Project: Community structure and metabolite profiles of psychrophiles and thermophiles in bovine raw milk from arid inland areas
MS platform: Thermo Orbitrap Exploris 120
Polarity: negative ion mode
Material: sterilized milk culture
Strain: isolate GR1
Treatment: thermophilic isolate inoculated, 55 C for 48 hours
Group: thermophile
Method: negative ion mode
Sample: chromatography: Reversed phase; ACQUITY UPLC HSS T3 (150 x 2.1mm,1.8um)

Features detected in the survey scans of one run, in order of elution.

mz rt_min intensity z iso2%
439.213 6.01 2.9e4 - -
136.899 6.01 2.8e4 - -
349.216 6.02 4.8e4 - -
401.173 6.02 4.7e4 - -
757.118 6.02 3.4e4 - -
413.164 6.02 3.3e4 - -
138.890 6.02 3.0e4 - -
271.062 6.02 2.8e4 - -
657.120 6.02 2.8e4 - -
756.594 6.02 2.4e4 - -
767.149 6.02 1.7e5 1 -
784.138 6.02 7.3e4 - -
319.229 6.02 6.7e4 - -
425.054 6.02 3.8e4 - -
113.025 6.02 3.0e4 - -
377.242 6.02 3.0e4 - -
663.570 6.02 2.1e4 - -
867.073 6.03 8.7e4 - -
235.171 6.03 5.5e4 - -
360.193 6.03 5.1e4 - -
132.924 6.03 5.0e4 - -
473.364 6.03 3.5e4 - -
389.077 6.03 3.2e4 - -
839.078 6.03 3.2e4 - -
453.114 6.03 1.3e5 - -
579.332 6.03 7.7e4 - -
757.453 6.03 6.4e4 1 -
751.373 6.03 3.8e4 - -
607.129 6.03 3.7e4 - -
717.082 6.03 3.3e4 - -
129.020 6.03 2.8e4 - -
645.381 6.03 2.4e4 - -
818.632 6.03 2.1e4 - -
701.535 6.04 3.4e4 - -
510.103 6.04 3.3e4 - -
114.056 6.04 3.2e4 - -
503.056 6.04 3.2e4 - -
397.203 6.04 3.1e4 - -
325.239 6.04 3.1e4 - -
257.070 6.04 3.0e4 - -
